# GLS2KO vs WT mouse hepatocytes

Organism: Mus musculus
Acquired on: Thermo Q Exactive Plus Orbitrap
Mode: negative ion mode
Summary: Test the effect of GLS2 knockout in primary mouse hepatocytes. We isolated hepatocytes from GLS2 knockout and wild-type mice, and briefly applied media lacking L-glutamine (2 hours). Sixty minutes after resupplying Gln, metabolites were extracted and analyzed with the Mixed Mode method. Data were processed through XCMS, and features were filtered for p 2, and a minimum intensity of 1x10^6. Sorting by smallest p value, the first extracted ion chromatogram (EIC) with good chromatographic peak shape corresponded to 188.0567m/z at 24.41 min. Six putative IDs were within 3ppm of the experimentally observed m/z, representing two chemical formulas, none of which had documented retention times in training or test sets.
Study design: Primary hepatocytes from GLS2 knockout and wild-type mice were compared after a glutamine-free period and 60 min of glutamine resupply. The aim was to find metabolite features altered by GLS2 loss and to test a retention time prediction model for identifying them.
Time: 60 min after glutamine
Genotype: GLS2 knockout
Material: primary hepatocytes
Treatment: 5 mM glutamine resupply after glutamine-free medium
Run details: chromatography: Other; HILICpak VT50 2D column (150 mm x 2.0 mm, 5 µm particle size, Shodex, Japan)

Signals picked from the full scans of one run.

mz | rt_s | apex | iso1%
343.9771 | 313 | 9.2e4 | -
228.9941 | 313 | 8.6e4 | -
115.0401 | 313 | 5.2e4 | -
127.0519 | 314 | 2.3e5 | -
130.0872 | 314 | 3.8e5 | 9
126.8848 | 317 | 7.8e4 | -
127.0509 | 318 | 3.9e5 | -
126.9250 | 318 | 9.8e4 | -
127.0148 | 318 | 6.5e4 | -
127.6019 | 319 | 8.2e4 | -
126.8579 | 319 | 7.1e4 | -
91.0302 | 319 | 6.8e4 | -
126.9513 | 320 | 6.5e4 | -
126.9244 | 320 | 6.1e4 | -
119.0351 | 321 | 5.1e4 | -
250.8403 | 322 | 3.8e5 | -
116.9346 | 322 | 1.4e5 | -
242.0801 | 322 | 1.4e5 | 12
127.6023 | 322 | 1.0e5 | -
211.8827 | 322 | 9.3e4 | -
234.8987 | 322 | 8.4e4 | -
370.0891 | 322 | 8.1e4 | 11
144.0666 | 322 | 2.0e5 | -
224.9031 | 323 | 2.2e5 | -
68.0142 | 323 | 1.9e5 | -
125.0180 | 323 | 1.2e5 | -
160.0615 | 323 | 1.0e5 | -
306.9686 | 323 | 9.6e4 | 11
126.8855 | 323 | 8.5e4 | -
179.0562 | 323 | 7.7e4 | -
72.9931 | 323 | 7.1e4 | -
126.7587 | 324 | 3.0e5 | -
264.8172 | 324 | 1.4e5 | -
116.0255 | 324 | 1.3e5 | -
126.2139 | 324 | 9.8e4 | -
126.9256 | 324 | 8.7e4 | -
126.8851 | 324 | 7.9e4 | -
266.8143 | 324 | 5.2e4 | -
332.9222 | 325 | 6.9e4 | -
127.0149 | 325 | 6.6e4 | -
264.9344 | 326 | 3.3e5 | 4
348.8963 | 327 | 2.1e5 | -
113.9890 | 327 | 1.5e5 | -
432.8578 | 327 | 1.2e5 | -
516.8186 | 327 | 9.3e4 | -
600.7811 | 327 | 7.8e4 | -
113.1083 | 327 | 5.7e4 | -
112.8628 | 327 | 5.6e4 | -
448.8316 | 328 | 3.9e5 | 7
129.1091 | 328 | 1.7e5 | -
616.7566 | 329 | 2.1e5 | -
868.6437 | 330 | 5.8e4 | 20
632.7304 | 332 | 3.8e5 | 9
466.8034 | 332 | 3.6e5 | -
532.7922 | 332 | 3.3e5 | -
716.6927 | 332 | 2.2e5 | 14
214.9191 | 332 | 1.8e5 | -
297.8859 | 332 | 1.4e5 | 28
800.6551 | 332 | 1.4e5 | -
700.7192 | 332 | 1.4e5 | 12
381.8475 | 332 | 1.0e5 | 27
534.7900 | 332 | 1.0e5 | 12
802.6535 | 332 | 8.9e4 | 16
618.7546 | 332 | 7.9e4 | -
884.6169 | 332 | 6.8e4 | 24
552.7615 | 332 | 4.9e4 | -
549.7692 | 334 | 5.7e4 | -
450.8295 | 335 | 1.0e5 | -
121.0295 | 335 | 7.7e4 | -
550.7638 | 336 | 3.4e5 | -
130.9636 | 336 | 2.1e5 | -
634.7282 | 336 | 2.1e5 | -
128.8098 | 336 | 1.8e5 | -
718.6907 | 336 | 1.6e5 | -
784.6815 | 336 | 9.9e4 | -
465.8088 | 336 | 7.5e4 | -
702.7170 | 336 | 7.3e4 | -
786.6796 | 336 | 5.5e4 | -
378.7896 | 336 | 5.2e4 | -
300.8787 | 336 | 5.0e4 | -
124.9915 | 337 | 2.9e5 | -
164.0717 | 340 | 5.7e4 | -
172.9857 | 340 | 5.5e4 | -
116.0717 | 341 | 2.8e5 | -
354.9246 | 345 | 7.3e4 | -
171.0275 | 346 | 1.3e5 | 6
127.0510 | 348 | 1.2e5 | -
158.9701 | 350 | 1.3e5 | -
131.0361 | 350 | 5.6e4 | -
125.0180 | 350 | 1.7e5 | 6
258.0385 | 350 | 1.4e5 | 8
619.2917 | 350 | 1.3e5 | 30
116.0255 | 350 | 1.2e5 | -
599.3211 | 350 | 1.1e5 | 29
109.0408 | 350 | 7.5e4 | -
178.0180 | 350 | 6.8e4 | -
142.0509 | 354 | 8.7e4 | 9
129.1090 | 354 | 7.7e4 | -
127.0510 | 357 | 1.6e5 | -
106.0411 | 358 | 2.9e5 | -
126.7587 | 358 | 1.8e5 | -
71.0139 | 358 | 1.4e5 | -
120.0567 | 358 | 1.1e5 | -
130.0408 | 359 | 5.9e4 | -
126.9250 | 359 | 4.9e4 | -
80.9168 | 360 | 4.0e5 | -
78.9189 | 360 | 3.3e5 | -
126.7597 | 361 | 6.5e4 | -
65.0145 | 363 | 2.9e5 | -
116.0717 | 364 | 1.2e5 | -
91.0302 | 364 | 7.4e4 | -
116.0255 | 366 | 1.3e5 | -
148.0438 | 366 | 6.7e4 | -
126.2134 | 369 | 5.0e4 | -
126.7587 | 371 | 3.2e5 | -
127.0508 | 371 | 2.4e5 | -
127.0521 | 371 | 7.3e4 | -
240.8770 | 372 | 5.2e4 | -
127.6019 | 373 | 5.5e4 | -
215.8377 | 374 | 1.4e5 | -
316.7394 | 374 | 1.0e5 | -
217.8359 | 375 | 5.9e4 | -
371.9332 | 376 | 3.3e5 | 7
160.0615 | 376 | 6.6e4 | -
91.0302 | 376 | 5.9e4 | -
264.8171 | 377 | 1.2e5 | -
96.9601 | 377 | 1.2e5 | -
294.7715 | 377 | 6.9e4 | -
131.0362 | 377 | 5.1e4 | -
127.6021 | 378 | 5.8e4 | -
126.2136 | 378 | 5.7e4 | -
132.0123 | 378 | 5.1e4 | -
327.9068 | 379 | 2.1e5 | -
242.0646 | 379 | 1.4e5 | -
341.9225 | 379 | 5.3e4 | -
484.8705 | 380 | 1.8e5 | -
552.8570 | 380 | 1.5e5 | -
416.8836 | 380 | 1.4e5 | -
620.8481 | 380 | 1.2e5 | -
688.8367 | 380 | 9.8e4 | -
756.8258 | 380 | 8.9e4 | -
310.0521 | 380 | 6.6e4 | -
170.0435 | 380 | 5.2e4 | -
740.8490 | 380 | 3.9e5 | 14
112.8625 | 380 | 3.1e5 | -
808.8375 | 380 | 2.6e5 | 18
876.8260 | 380 | 1.5e5 | -
944.8154 | 380 | 7.9e4 | -
262.8796 | 380 | 6.2e4 | -
112.9459 | 380 | 6.2e4 | -
330.8675 | 380 | 5.2e4 | -
398.8552 | 380 | 4.9e4 | -
834.8445 | 381 | 1.8e5 | -
766.8585 | 381 | 1.6e5 | 24
732.8623 | 381 | 1.5e5 | 19
698.8693 | 381 | 1.2e5 | -
113.0023 | 381 | 1.2e5 | -
936.8257 | 381 | 9.0e4 | -
835.3462 | 381 | 6.3e4 | -
800.8513 | 382 | 1.8e5 | 23
868.8403 | 382 | 1.3e5 | -
84.9907 | 382 | 1.2e5 | -
113.0246 | 382 | 1.1e5 | -
902.8334 | 382 | 1.1e5 | -
317.5252 | 382 | 5.7e4 | -
801.3536 | 382 | 5.5e4 | 74
113.1082 | 383 | 3.8e5 | -
113.5714 | 383 | 1.1e5 | -
895.3474 | 383 | 1.1e5 | -
726.8797 | 383 | 1.0e5 | -
112.6927 | 383 | 7.8e4 | -
248.5591 | 383 | 7.7e4 | -
316.3729 | 383 | 6.1e4 | -
895.8473 | 383 | 5.0e4 | -
112.9682 | 384 | 1.3e5 | -
113.0251 | 384 | 1.3e5 | -
112.9469 | 384 | 8.3e4 | -
759.3731 | 385 | 2.3e5 | 55
725.3776 | 385 | 2.2e5 | 128
112.4045 | 385 | 1.3e5 | -
929.3407 | 385 | 8.6e4 | 138
622.8940 | 385 | 6.0e4 | -
894.8464 | 386 | 2.9e5 | -
793.3665 | 386 | 1.8e5 | 119
827.3597 | 386 | 1.5e5 | -
861.3545 | 386 | 1.5e5 | 99
113.5708 | 386 | 1.3e5 | -
691.3840 | 386 | 1.2e5 | 11
362.7147 | 386 | 8.5e4 | -
171.0275 | 386 | 5.6e4 | -
278.9710 | 386 | 5.5e4 | -
657.3892 | 386 | 5.2e4 | -
713.0068 | 386 | 2.3e5 | -
531.9314 | 386 | 2.0e5 | -
142.9962 | 386 | 1.9e5 | -
599.9203 | 386 | 1.7e5 | -
667.9090 | 386 | 1.6e5 | -
134.0472 | 386 | 1.5e5 | -
112.4051 | 386 | 1.2e5 | -
360.7150 | 386 | 9.6e4 | -
249.3627 | 386 | 9.5e4 | -
820.9231 | 386 | 7.9e4 | -
248.5607 | 386 | 7.0e4 | -
259.9822 | 387 | 3.1e5 | -
645.0183 | 387 | 3.0e5 | -
463.9450 | 387 | 2.9e5 | -
65.0145 | 387 | 2.8e5 | -
380.7144 | 387 | 2.2e5 | -
780.9959 | 387 | 2.0e5 | -
363.0379 | 388 | 3.6e5 | -
434.8628 | 388 | 2.9e5 | -
365.0350 | 388 | 1.2e5 | -
237.4647 | 388 | 6.6e4 | -
124.1485 | 388 | 5.5e4 | -
126.7587 | 389 | 3.8e5 | -
112.8626 | 389 | 3.8e5 | -
103.0636 | 389 | 1.3e5 | -
102.8499 | 389 | 1.3e5 | -
414.8050 | 389 | 8.5e4 | -
404.7761 | 389 | 8.1e4 | -
348.8144 | 389 | 8.0e4 | -
472.7635 | 389 | 6.3e4 | -
462.7352 | 389 | 6.1e4 | -
236.7178 | 389 | 6.0e4 | -
125.0068 | 389 | 5.6e4 | -
406.7735 | 389 | 5.5e4 | -
239.9247 | 390 | 3.1e5 | -
468.9262 | 390 | 3.0e5 | -
297.8834 | 390 | 2.5e5 | -
357.8393 | 390 | 2.5e5 | -
414.9618 | 390 | 2.3e5 | -
299.8804 | 390 | 2.1e5 | -
530.8784 | 390 | 2.0e5 | -
415.7980 | 390 | 1.5e5 | 29
644.8010 | 390 | 1.4e5 | -
82.0299 | 390 | 1.2e5 | -
384.0884 | 390 | 1.2e5 | -
357.0029 | 390 | 1.2e5 | -
702.7613 | 390 | 1.2e5 | -
359.8363 | 390 | 1.1e5 | -
134.8946 | 390 | 1.1e5 | -
132.8678 | 390 | 1.1e5 | -
584.8445 | 390 | 1.1e5 | -
301.8774 | 390 | 9.2e4 | -
531.7147 | 390 | 8.1e4 | -
475.7536 | 390 | 7.7e4 | -
762.7176 | 390 | 7.7e4 | -
150.0231 | 390 | 7.3e4 | -
79.9573 | 390 | 7.2e4 | -
442.0470 | 390 | 7.1e4 | -
820.6751 | 390 | 6.5e4 | -
589.6743 | 390 | 6.0e4 | -
642.8040 | 390 | 6.0e4 | -
822.6724 | 390 | 5.9e4 | -
591.6719 | 390 | 5.4e4 | -
471.7590 | 390 | 5.2e4 | -
528.8811 | 391 | 2.6e5 | -
586.8411 | 391 | 1.8e5 | -
588.8384 | 391 | 1.7e5 | -
526.8841 | 391 | 1.6e5 | -
497.1723 | 391 | 1.6e5 | -
355.8422 | 391 | 1.6e5 | -
362.1064 | 391 | 1.4e5 | -
241.9218 | 391 | 1.4e5 | -
475.1906 | 391 | 1.2e5 | -
646.7984 | 391 | 1.2e5 | -
704.7577 | 391 | 1.1e5 | -
473.7565 | 391 | 9.0e4 | -
413.8009 | 391 | 7.6e4 | -
533.7117 | 391 | 7.4e4 | -
238.0884 | 391 | 7.2e4 | -
215.1038 | 391 | 6.8e4 | -
764.7154 | 391 | 6.2e4 | -
590.8353 | 391 | 5.6e4 | -
532.8755 | 391 | 5.1e4 | -
238.0912 | 391 | 5.0e4 | -
721.6115 | 391 | 7.0e4 | -
749.5954 | 391 | 5.5e4 | -
299.0430 | 391 | 5.4e4 | -
720.6134 | 392 | 6.5e4 | -
503.6308 | 393 | 9.8e4 | -
284.7749 | 393 | 9.2e4 | -
110.8990 | 393 | 6.2e4 | -
92.7096 | 393 | 5.7e4 | -
74.0248 | 394 | 1.9e5 | -
79.9574 | 394 | 7.3e4 | -
94.8303 | 395 | 3.5e5 | -
593.5658 | 395 | 1.2e5 | -
93.3645 | 395 | 9.2e4 | -
215.0329 | 395 | 7.9e4 | -
96.8243 | 395 | 5.5e4 | -
160.0479 | 395 | 4.9e4 | -
95.0195 | 396 | 3.6e5 | -
800.4181 | 396 | 1.4e5 | -
127.6017 | 396 | 9.8e4 | -
92.8986 | 396 | 8.4e4 | -
282.7777 | 396 | 6.3e4 | -
94.9807 | 396 | 6.3e4 | -
97.0195 | 396 | 5.7e4 | -
855.3836 | 396 | 5.6e4 | -
94.8946 | 396 | 5.2e4 | -
744.4542 | 396 | 5.2e4 | -
124.9715 | 396 | 5.4e4 | -
762.4528 | 396 | 5.4e4 | -
82.9719 | 397 | 3.9e5 | -
332.7510 | 397 | 2.7e5 | -
790.4333 | 397 | 1.4e5 | 37
587.5748 | 397 | 1.0e5 | -
826.4016 | 397 | 8.5e4 | -
684.5002 | 397 | 8.4e4 | -
802.4149 | 397 | 6.0e4 | -
140.9863 | 397 | 5.5e4 | -
172.0666 | 397 | 5.4e4 | -
734.4700 | 398 | 3.9e5 | 48
648.5298 | 398 | 3.9e5 | -
390.7097 | 398 | 3.8e5 | -
498.6384 | 398 | 3.7e5 | 9
591.5684 | 398 | 3.6e5 | -
649.5284 | 398 | 3.4e5 | -
274.7920 | 398 | 3.4e5 | -
590.5699 | 398 | 3.0e5 | -
674.5154 | 398 | 3.0e5 | 49
589.5714 | 398 | 2.9e5 | -
647.5315 | 398 | 2.8e5 | -
650.5270 | 398 | 2.4e5 | -
556.5983 | 398 | 2.3e5 | -
679.5082 | 398 | 2.3e5 | -
651.5255 | 398 | 2.0e5 | 38
156.8778 | 398 | 2.0e5 | -
588.5730 | 398 | 2.0e5 | -
708.4870 | 398 | 1.9e5 | 59
566.5834 | 398 | 1.9e5 | -
765.4487 | 398 | 1.8e5 | 75
732.4730 | 398 | 1.7e5 | 53
705.4913 | 398 | 1.7e5 | -
764.4502 | 398 | 1.4e5 | -
822.4073 | 398 | 1.3e5 | 82
910.3442 | 398 | 1.3e5 | -
144.0352 | 398 | 1.3e5 | -
912.3412 | 398 | 1.2e5 | 47
450.6654 | 398 | 1.2e5 | -
856.3815 | 398 | 1.2e5 | -
626.5402 | 398 | 9.6e4 | 45
92.4946 | 398 | 9.2e4 | -
884.3617 | 398 | 8.1e4 | 61
827.4005 | 398 | 7.3e4 | 55
672.5160 | 398 | 7.0e4 | -
880.3667 | 398 | 7.0e4 | -
568.5804 | 398 | 7.0e4 | -
95.3757 | 398 | 6.6e4 | -
94.4775 | 398 | 6.5e4 | -
656.5167 | 398 | 5.8e4 | -
392.7068 | 398 | 5.6e4 | -
458.6509 | 398 | 5.3e4 | -
706.4899 | 399 | 1.7e5 | -
108.9020 | 399 | 1.0e5 | -
850.3899 | 399 | 9.6e4 | 58
286.7720 | 399 | 6.8e4 | -
342.7338 | 399 | 5.2e4 | -
852.3871 | 400 | 1.7e5 | 57
646.5333 | 400 | 1.4e5 | -
158.0508 | 400 | 8.9e4 | -
645.5341 | 400 | 6.9e4 | -
82.9719 | 401 | 3.9e5 | -
621.5479 | 401 | 2.0e5 | -
767.4456 | 401 | 1.5e5 | 59
908.3475 | 401 | 6.6e4 | -
883.3630 | 402 | 8.5e4 | -
103.0637 | 402 | 1.2e5 | -
130.0509 | 402 | 9.3e4 | -
126.9518 | 402 | 9.0e4 | -
742.4577 | 402 | 8.5e4 | -
821.4092 | 402 | 6.1e4 | -
92.8992 | 402 | 5.6e4 | -
707.4886 | 403 | 2.1e5 | -
508.6236 | 403 | 2.0e5 | -
92.8370 | 403 | 1.7e5 | -
769.4420 | 403 | 8.1e4 | -
132.9673 | 403 | 7.6e4 | -
882.3652 | 403 | 7.3e4 | -
881.3655 | 403 | 6.2e4 | -
911.3423 | 403 | 5.8e4 | -
913.3402 | 403 | 5.3e4 | -
196.8428 | 404 | 3.8e5 | -
792.4301 | 404 | 3.6e5 | 33
198.8398 | 404 | 2.1e5 | -
592.5670 | 404 | 1.8e5 | -
740.4610 | 404 | 1.7e5 | -
795.4257 | 404 | 1.4e5 | -
93.0200 | 404 | 1.3e5 | -
614.5584 | 404 | 1.0e5 | -
129.0193 | 404 | 7.8e4 | -
763.4517 | 404 | 7.8e4 | -
190.0586 | 404 | 7.4e4 | -
126.5563 | 404 | 7.4e4 | -
76.0121 | 404 | 5.9e4 | -
202.0721 | 404 | 5.0e4 | -
127.0519 | 405 | 1.6e5 | -
737.4657 | 405 | 1.6e5 | -
158.0822 | 405 | 1.3e5 | -
